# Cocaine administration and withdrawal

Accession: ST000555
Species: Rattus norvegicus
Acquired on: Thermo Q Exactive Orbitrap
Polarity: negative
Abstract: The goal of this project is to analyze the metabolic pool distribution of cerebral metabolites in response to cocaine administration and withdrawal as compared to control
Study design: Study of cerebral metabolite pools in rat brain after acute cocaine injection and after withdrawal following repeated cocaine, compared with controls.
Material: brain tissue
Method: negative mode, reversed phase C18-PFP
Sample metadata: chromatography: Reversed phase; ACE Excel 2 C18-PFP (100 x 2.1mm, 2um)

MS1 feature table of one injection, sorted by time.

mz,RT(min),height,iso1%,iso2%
957.1,5.74,1.9e6,48,15
956.3,5.74,2.2e5,-,-
336.4,5.74,1.4e5,33,9
251.3,5.74,1.1e5,19,-
324.6,5.74,6.7e4,-,-
618.0,5.76,7.4e5,28,11
695.4,5.76,5.4e5,51,17
604.0,5.76,4.1e5,32,14
617.4,5.76,1.5e5,-,-
710.8,5.76,6.1e4,49,-
588.3,5.76,6.1e4,26,-
593.3,5.78,2.6e5,-,-
323.4,5.78,1.5e5,-,-
554.3,5.78,6.0e4,12,-
594.0,5.79,1.5e6,31,8
580.1,5.79,1.3e6,24,6
564.2,5.79,1.7e5,29,-
433.2,5.79,1.3e5,-,-
550.1,5.79,8.4e4,33,-
434.3,5.79,6.0e4,-,-
389.2,5.79,6.0e6,25,4
283.3,5.79,2.1e6,19,2
301.3,5.79,2.0e6,20,4
407.0,5.79,6.8e5,25,8
315.2,5.79,6.4e5,24,4
375.0,5.79,4.1e5,24,6
418.2,5.79,2.8e5,-,-
492.4,5.79,2.1e5,35,-
403.2,5.79,1.7e5,35,-
406.3,5.79,1.3e5,-,-
405.3,5.79,9.0e4,-,-
239.3,5.79,7.8e4,-,-
418.8,5.80,4.8e5,26,12
374.4,5.80,7.3e4,-,-
834.5,5.81,7.0e4,-,-
858.6,5.82,5.6e4,-,-
350.0,5.83,1.3e5,-,-
831.6,5.83,1.2e5,59,-
644.0,5.83,7.0e4,59,-
277.3,5.84,4.1e6,19,3
365.2,5.84,1.5e6,26,5
394.7,5.84,1.4e6,17,-
350.9,5.84,1.1e6,19,3
259.3,5.84,1.1e6,18,3
291.2,5.84,3.2e5,17,6
382.9,5.84,2.1e5,39,-
273.2,5.84,1.3e5,18,-
314.2,5.84,1.2e5,-,-
368.8,5.84,1.0e5,-,-
645.7,5.84,8.0e4,-,-
91.0,5.84,7.7e4,-,-
326.8,5.84,7.5e4,-,-
382.2,5.84,7.0e4,-,-
370.2,5.84,6.8e4,-,-
702.8,5.84,6.5e4,47,9
227.2,5.84,5.8e4,23,13
253.3,5.84,3.2e5,-,-
887.2,5.84,1.0e5,-,-
786.5,5.84,7.1e4,73,-
569.4,5.84,6.3e4,-,-
568.1,5.84,5.8e4,-,-
370.8,5.85,1.2e5,-,-
570.0,5.85,1.1e5,15,6
556.0,5.85,9.0e4,33,10
859.5,5.87,8.0e4,-,-
311.4,5.88,8.7e6,21,3
622.8,5.88,1.3e5,39,12
356.9,5.88,1.6e5,16,-
623.4,5.88,6.0e4,-,-
606.0,5.90,6.2e4,33,-
860.4,5.90,6.0e4,-,-
253.3,5.91,2.4e6,17,-
370.8,5.91,1.5e6,17,-
326.9,5.91,1.0e6,19,-
326.2,5.91,1.8e5,-,-
369.7,5.91,1.7e5,-,-
370.1,5.91,3.6e5,-,-
345.3,5.91,2.7e5,-,-
420.2,5.91,1.1e5,-,-
886.7,5.91,1.1e5,-,-
596.0,5.92,4.0e5,27,6
285.3,5.92,3.8e5,20,-
582.1,5.92,3.3e5,35,6
337.4,5.93,4.1e5,26,-
863.3,5.93,6.5e4,-,-
540.3,5.94,5.8e4,-,-
415.2,5.95,9.3e5,31,-
556.1,5.95,4.3e5,32,5
570.1,5.95,4.2e5,37,8
569.4,5.95,9.5e4,-,-
433.1,5.95,9.5e4,37,-
241.3,5.95,7.3e4,-,-
367.4,5.95,7.1e4,-,-
327.3,5.95,1.6e5,28,-
309.3,5.95,1.4e5,24,-
401.2,5.95,9.0e4,29,-
341.3,5.95,8.2e4,18,-
279.3,5.96,6.7e5,22,-
480.4,5.96,4.3e5,30,8
396.8,5.96,4.1e5,-,-
352.9,5.96,2.9e5,17,-
444.5,5.96,7.7e4,-,-
965.4,5.97,1.0e5,38,-
964.9,5.97,6.5e4,86,-
375.6,5.98,1.1e5,-,-
391.2,5.99,6.0e6,27,5
303.3,5.99,5.5e6,21,3
285.3,5.99,4.5e6,21,3
420.7,5.99,2.4e6,14,4
377.0,5.99,2.1e6,17,4
408.9,5.99,9.3e5,29,3
317.2,5.99,8.2e5,25,4
754.9,5.99,2.5e5,53,8
91.0,5.99,1.2e5,-,-
835.4,5.99,7.2e4,-,-
662.7,5.99,6.0e4,-,-
374.9,5.99,5.7e4,-,-
419.8,5.99,5.3e5,-,-
299.2,5.99,3.2e5,26,12
419.2,5.99,2.0e5,-,-
445.4,5.99,1.4e5,-,-
405.4,5.99,9.4e4,-,-
872.7,5.99,9.1e4,-,-
849.4,5.99,7.0e4,-,-
406.4,5.99,6.4e4,-,-
661.7,5.99,5.8e4,-,-
335.3,5.99,5.7e4,26,-
355.4,6.00,2.1e5,26,-
408.3,6.00,1.6e5,-,-
659.6,6.00,1.1e5,-,-
861.4,6.00,8.5e4,-,-
979.2,6.00,7.9e4,49,-
848.3,6.00,7.0e4,-,-
376.3,6.00,2.1e5,-,-
417.2,6.01,1.5e5,32,-
596.0,6.02,2.2e6,27,6
582.1,6.02,1.3e6,33,8
566.3,6.02,2.2e5,26,10
435.3,6.02,2.1e5,23,-
363.5,6.02,6.4e4,-,-
603.9,6.02,5.6e4,33,-
595.4,6.03,2.0e5,-,-
665.8,6.03,1.2e5,47,-
664.7,6.03,7.0e4,-,-
279.3,6.03,9.9e6,19,3
396.7,6.03,4.1e6,17,4
352.9,6.03,3.0e6,20,3
352.2,6.03,5.8e5,-,-
395.5,6.03,2.3e5,-,-
370.9,6.03,1.4e5,18,-
559.5,6.03,7.6e4,47,-
660.6,6.03,7.3e4,-,-
708.0,6.03,6.6e4,-,-
707.1,6.04,8.1e4,-,-
807.5,6.05,2.1e5,44,17
325.3,6.05,2.0e5,24,-
782.0,6.07,7.5e4,-,-
434.5,6.08,5.8e4,-,-
403.0,6.08,3.0e5,24,-
886.8,6.08,1.5e5,-,-
417.3,6.09,1.7e6,26,5
329.3,6.09,4.6e5,-,-
446.7,6.09,4.3e5,-,-
435.0,6.09,1.9e5,27,-
527.4,6.09,1.3e5,37,16
343.3,6.09,1.2e5,-,-
311.3,6.09,1.2e5,25,6
889.2,6.09,5.7e4,-,-
384.8,6.10,7.5e4,-,-
340.9,6.10,6.4e4,12,-
267.3,6.11,1.7e5,20,7
351.4,6.11,1.1e5,-,-
888.2,6.12,1.1e5,-,-
645.7,6.14,7.1e4,-,-
925.2,6.15,1.1e5,34,-
561.6,6.16,9.1e4,56,15
847.4,6.16,7.2e4,-,-
887.2,6.18,1.6e5,-,-
758.5,6.18,8.5e4,-,-
863.4,6.18,6.8e4,74,-
902.3,6.18,5.7e4,84,-
423.6,6.18,5.7e4,-,-
305.3,6.18,4.7e5,22,3
422.7,6.18,2.0e5,19,-
393.2,6.18,1.7e5,27,-
379.0,6.18,1.6e5,23,-
409.4,6.18,1.5e5,-,-
410.5,6.18,7.8e4,31,17
759.6,6.18,7.4e4,-,-
421.8,6.18,6.0e4,-,-
810.7,6.19,5.7e4,56,-
646.6,6.20,1.9e5,48,-
873.3,6.21,3.6e5,56,-
821.6,6.22,1.5e5,51,21
833.7,6.23,1.4e5,59,-
895.1,6.23,6.5e4,-,-
281.3,6.25,5.5e5,21,-
398.8,6.25,2.5e5,21,-
354.9,6.25,1.8e5,16,-
372.9,6.25,5.9e4,31,-
